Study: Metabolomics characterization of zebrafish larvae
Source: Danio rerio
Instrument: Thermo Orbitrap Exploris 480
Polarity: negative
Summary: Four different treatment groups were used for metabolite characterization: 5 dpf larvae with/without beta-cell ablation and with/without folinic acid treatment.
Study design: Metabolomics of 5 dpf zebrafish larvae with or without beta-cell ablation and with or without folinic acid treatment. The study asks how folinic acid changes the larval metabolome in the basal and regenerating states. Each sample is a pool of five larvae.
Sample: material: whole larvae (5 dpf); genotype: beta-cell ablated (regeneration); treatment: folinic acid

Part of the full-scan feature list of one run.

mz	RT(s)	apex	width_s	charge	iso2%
673.269	439	3.6e5	4	-	-
154.975	439	3.4e5	6	-	-
268.974	439	3.0e5	3	-	-
316.091	439	2.6e5	4	-	-
209.030	439	2.2e5	9	-	-
430.194	439	2.2e5	3	-	-
490.096	439	1.9e5	3	-	-
168.982	439	1.7e5	3	-	-
138.980	439	9.5e4	3	-	-
285.973	439	6.5e5	5	-	-
509.065	439	5.8e5	5	-	-
491.055	439	5.3e5	3	-	-
215.033	439	5.2e5	5	-	-
332.006	439	5.2e5	3	-	-
126.965	439	5.1e5	49	-	-
285.069	439	5.1e5	4	-	-
332.123	439	4.7e5	5	-	-
326.989	439	4.6e5	5	-	-
440.037	439	4.2e5	5	-	-
336.131	439	4.2e5	4	-	-
185.028	439	4.2e5	10	-	-
324.094	439	4.0e5	5	-	-
238.964	439	3.4e5	5	-	-
320.093	439	3.4e5	3	-	-
363.096	439	3.1e5	4	-	-
517.112	439	2.8e5	3	-	-
267.962	439	2.7e5	4	-	-
628.114	439	2.6e5	3	-	-
357.082	439	2.5e5	4	-	-
529.134	439	2.3e5	3	-	-
217.030	439	2.2e5	5	-	-
272.089	439	1.7e5	5	-	-
284.110	439	1.6e5	5	-	-
190.000	439	1.2e5	4	-	-
326.109	440	4.7e5	5	-	-
259.022	440	1.8e5	4	-	-
226.065	440	1.7e5	7	-	-
175.946	440	1.5e5	3	-	-
154.064	441	5.5e5	5	-	-
382.140	441	4.0e5	5	-	-
147.043	441	3.8e5	5	-	-
149.045	441	3.8e5	6	-	-
133.046	441	2.8e5	4	-	-
365.050	441	2.5e5	3	-	-
130.062	441	2.3e5	6	-	-
289.995	441	7.0e5	4	-	-
120.981	441	7.0e5	5	-	-
211.026	441	6.4e5	5	-	-
74.024	441	5.3e5	5	-	-
123.048	441	5.1e5	4	-	-
131.035	441	5.0e5	7	-	-
118.041	441	4.8e5	8	-	-
105.038	441	4.2e5	7	-	-
730.078	441	3.9e5	3	-	-
87.009	441	3.8e5	13	-	-
531.098	441	3.5e5	3	-	-
285.058	441	3.2e5	4	-	-
184.073	441	3.1e5	7	-	-
523.998	441	2.9e5	5	-	-
85.030	441	2.8e5	6	-	-
216.051	441	2.8e5	4	-	-
267.953	441	2.7e5	4	-	-
268.075	441	2.6e5	5	-	-
257.142	441	2.5e5	10	-	-
632.100	441	2.3e5	4	-	-
226.057	441	2.2e5	4	-	-
254.949	441	1.9e5	4	-	-
236.023	441	1.8e5	6	-	-
381.639	441	1.3e5	7	-	-
709.123	442	5.9e5	3	-	-
581.089	442	5.7e5	5	-	-
167.066	442	4.5e5	8	-	-
610.144	442	4.3e5	4	-	-
289.985	442	3.2e5	5	-	-
511.165	442	3.1e5	4	-	-
149.055	442	2.6e5	6	-	-
227.079	442	1.7e5	6	-	-
807.101	443	4.4e5	4	-	-
112.052	443	3.9e5	8	-	-
397.103	443	3.4e5	5	-	-
238.128	443	3.1e5	3	-	-
324.117	443	2.8e5	6	-	-
604.274	443	2.5e5	3	-	-
286.129	443	2.3e5	3	-	-
196.062	443	1.9e5	7	-	-
605.277	443	6.3e5	4	-	-
402.117	444	7.0e5	5	-	-
302.106	444	5.0e5	4	-	-
98.964	444	4.2e5	6	-	-
97.959	444	3.9e5	5	-	-
197.102	444	3.2e5	5	-	-
402.099	444	2.6e5	4	-	-
142.975	444	2.4e5	9	-	-
196.933	445	6.4e5	6	-	-
401.116	445	3.7e5	7	-	-
694.043	445	3.4e5	5	-	-
415.147	445	3.0e5	5	-	-
360.141	445	2.6e5	5	-	-
97.974	445	2.4e5	9	-	-
300.049	445	2.4e5	8	-	-
178.973	445	2.1e5	12	-	-
75.009	445	1.2e5	57	-	-
283.069	445	7.1e5	4	-	-
266.055	445	6.1e5	3	-	-
770.118	445	6.0e5	3	-	-
414.034	445	5.6e5	5	-	-
579.027	445	5.6e5	3	-	-
247.094	445	5.3e5	3	-	-
196.923	445	5.3e5	3	-	-
137.041	445	5.3e5	4	-	-
246.073	445	5.2e5	4	-	-
377.070	445	5.0e5	3	-	-
258.038	445	4.7e5	3	-	-
241.012	445	4.6e5	3	-	-
314.905	445	4.5e5	5	-	-
554.619	445	4.5e5	4	-	-
367.086	445	4.3e5	3	-	-
334.880	445	4.1e5	3	-	-
351.091	445	3.9e5	3	-	-
562.164	445	3.7e5	2	-	-
294.041	445	3.7e5	3	-	-
572.113	445	3.6e5	3	-	-
287.129	445	3.4e5	4	-	-
413.016	445	3.4e5	3	-	-
400.652	445	3.3e5	4	-	-
375.116	445	2.8e5	2	-	-
348.105	445	2.7e5	3	-	-
179.051	445	2.5e5	2	-	-
549.109	445	2.1e5	3	-	-
296.056	445	2.0e5	5	-	-
362.051	445	2.0e5	3	-	-
96.976	445	1.9e5	4	-	-
167.021	445	1.9e5	3	-	-
556.621	445	1.7e5	3	-	-
523.998	445	1.6e5	3	-	-
390.900	446	6.3e5	3	-	-
186.965	446	4.9e5	4	-	-
387.011	446	2.9e5	4	-	-
413.044	446	2.8e5	5	-	-
294.928	446	2.8e5	7	-	-
247.057	446	2.3e5	3	-	-
267.962	446	2.2e5	3	-	-
175.946	446	1.9e5	7	-	-
689.149	447	6.6e5	4	-	-
412.869	447	5.6e5	4	-	-
233.078	447	5.6e5	4	-	-
787.126	447	5.5e5	3	-	-
274.105	447	3.8e5	3	-	-
209.030	447	3.6e5	8	-	-
254.123	447	2.2e5	3	-	-
115.040	447	1.8e5	19	-	-
269.063	447	1.7e5	3	-	-
130.087	447	1.5e5	9	-	-
480.092	447	1.3e5	4	-	-
227.104	447	6.3e5	5	-	-
361.452	447	5.5e5	3	1	-
625.934	447	5.1e5	3	-	-
216.929	447	4.1e5	5	-	-
318.143	447	3.8e5	4	-	-
243.099	447	3.4e5	3	-	-
314.894	447	3.3e5	4	-	-
559.086	447	2.6e5	3	-	-
254.959	447	2.1e5	6	-	-
723.911	447	2.1e5	3	-	-
342.522	447	2.0e5	5	-	-
319.044	447	1.9e5	5	-	-
505.012	447	1.8e5	5	-	-
769.115	447	1.7e5	4	-	-
688.146	447	1.5e5	4	-	-
260.000	447	1.5e5	3	-	-
184.002	447	1.5e5	5	-	-
457.036	447	1.5e5	3	-	-
301.475	447	1.3e5	6	-	-
278.489	447	1.2e5	5	-	-
367.955	447	1.2e5	5	-	-
203.015	447	9.0e4	3	-	-
252.491	448	7.0e5	7	-	-
196.895	448	6.6e5	6	-	-
293.486	448	6.3e5	5	2	-
88.040	448	5.6e5	7	-	-
260.089	448	5.1e5	5	-	-
313.463	448	5.0e5	4	-	-
219.023	448	4.7e5	4	-	-
587.979	448	4.4e5	5	1	21
292.488	448	4.2e5	5	-	-
520.004	448	4.1e5	5	-	-
285.049	448	3.8e5	5	-	-
319.973	448	3.6e5	4	-	-
238.981	448	3.4e5	5	-	-
264.039	448	2.9e5	5	-	-
276.937	448	2.7e5	5	-	-
286.478	448	2.4e5	4	-	-
205.989	448	2.4e5	4	-	-
240.107	448	2.4e5	3	-	-
191.067	448	2.3e5	4	-	-
358.066	448	2.2e5	5	-	-
382.115	448	1.7e5	5	-	-
178.960	448	1.7e5	5	-	-
454.976	448	1.6e5	3	-	-
199.001	448	1.6e5	3	-	-
